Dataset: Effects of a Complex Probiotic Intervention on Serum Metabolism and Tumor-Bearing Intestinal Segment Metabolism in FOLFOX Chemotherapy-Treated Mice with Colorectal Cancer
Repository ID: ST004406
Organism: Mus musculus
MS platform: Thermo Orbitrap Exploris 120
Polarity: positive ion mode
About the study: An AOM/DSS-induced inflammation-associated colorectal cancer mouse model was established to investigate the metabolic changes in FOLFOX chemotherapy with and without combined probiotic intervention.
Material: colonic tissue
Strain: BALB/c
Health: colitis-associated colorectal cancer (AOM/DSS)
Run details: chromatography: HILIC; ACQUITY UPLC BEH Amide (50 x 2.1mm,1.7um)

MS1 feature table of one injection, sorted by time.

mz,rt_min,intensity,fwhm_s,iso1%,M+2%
239.103,2.71,2.3e5,3,-,-
139.018,2.71,1.6e5,18,-,-
182.074,2.71,1.5e5,6,-,-
306.028,2.71,1.0e5,5,-,-
120.102,2.72,1.0e6,3,-,-
148.114,2.72,9.8e5,7,-,-
184.003,2.72,9.2e5,46,-,-
230.139,2.72,4.7e5,3,-,-
84.081,2.72,4.7e5,5,-,-
147.117,2.72,2.8e5,14,-,-
199.101,2.72,2.3e5,7,-,-
213.054,2.72,1.9e5,3,-,-
123.040,2.72,1.7e5,11,-,-
272.982,2.72,1.5e5,3,-,-
172.108,2.72,1.3e5,3,-,-
125.028,2.72,1.1e5,6,-,-
312.130,2.72,1.0e5,5,-,-
133.032,2.73,1.8e6,4,-,-
232.049,2.73,1.2e6,3,14,15
254.031,2.73,9.2e5,4,15,13
240.120,2.73,8.0e5,3,-,-
104.053,2.73,6.9e5,3,-,-
176.139,2.73,4.1e5,5,-,-
248.026,2.73,3.3e5,3,-,-
257.005,2.73,2.9e5,3,-,-
229.032,2.73,2.8e5,3,-,-
142.976,2.73,2.6e5,45,-,-
159.065,2.73,2.6e5,3,-,-
85.028,2.73,2.6e5,3,-,-
235.023,2.73,2.3e5,3,-,-
1089.172,2.73,2.3e5,3,-,-
158.067,2.73,2.2e5,7,-,-
194.022,2.73,2.1e5,3,-,-
352.009,2.73,1.9e5,4,-,-
321.079,2.73,1.9e5,3,-,-
336.034,2.73,1.8e5,4,-,-
143.995,2.73,1.8e5,7,-,-
225.029,2.73,1.7e5,16,-,-
270.058,2.73,1.7e5,4,-,-
314.009,2.73,1.6e5,3,-,-
175.001,2.73,1.5e5,5,-,-
102.055,2.73,1.4e5,6,-,-
151.058,2.73,1.3e5,3,-,-
371.043,2.73,1.2e5,4,-,-
329.033,2.73,1.1e5,3,-,-
354.984,2.73,1.1e5,3,-,-
161.071,2.73,1.1e5,7,-,-
291.070,2.73,1.1e5,8,-,-
199.999,2.74,6.2e5,12,-,-
117.048,2.74,5.4e5,9,-,-
89.071,2.74,4.1e5,9,-,-
104.992,2.74,3.4e5,11,-,-
104.080,2.74,3.3e5,3,-,-
222.005,2.74,2.7e5,8,-,-
286.107,2.74,2.1e5,3,-,-
239.019,2.74,2.0e5,7,-,-
412.019,2.74,1.9e5,3,-,-
323.040,2.74,1.8e5,8,-,-
225.072,2.74,1.8e5,11,-,-
263.061,2.74,1.7e5,5,-,-
241.049,2.74,1.5e5,8,-,-
78.956,2.74,1.4e5,8,-,-
141.113,2.74,1.4e5,11,-,-
285.982,2.74,1.3e5,3,-,-
173.071,2.74,1.3e5,7,-,-
258.013,2.74,1.3e5,5,-,-
279.038,2.74,1.2e5,6,-,-
166.051,2.75,1.7e6,12,11,-
200.023,2.75,1.2e6,7,8,-
199.001,2.75,1.1e6,18,-,-
175.108,2.75,9.0e5,3,-,-
168.025,2.75,8.2e5,46,-,-
200.996,2.75,4.3e5,19,-,-
210.089,2.75,4.1e5,5,-,-
238.095,2.75,3.2e5,5,-,-
223.041,2.75,3.1e5,8,26,24
265.052,2.75,3.1e5,9,-,-
262.981,2.75,3.0e5,7,-,-
206.027,2.75,2.6e5,10,-,-
338.966,2.75,2.0e5,7,-,-
182.066,2.75,2.0e5,16,-,-
196.952,2.75,1.7e5,7,-,-
278.954,2.75,1.6e5,7,-,-
74.071,2.75,1.6e5,15,-,-
153.088,2.75,1.4e5,13,-,-
157.975,2.75,1.4e5,15,-,-
404.992,2.75,1.2e5,6,-,-
307.044,2.75,1.1e5,7,-,-
190.097,2.75,1.1e5,6,-,-
344.981,2.75,1.1e5,7,-,-
256.094,2.77,1.4e6,5,12,-
184.045,2.77,9.8e5,9,14,15
189.123,2.77,9.7e5,4,-,-
98.975,2.77,6.0e5,9,-,-
282.013,2.77,4.9e5,8,-,-
247.004,2.77,4.2e5,8,13,21
240.003,2.77,3.7e5,6,-,-
297.991,2.77,3.5e5,8,-,-
322.990,2.77,3.4e5,6,-,-
197.992,2.77,2.9e5,7,-,-
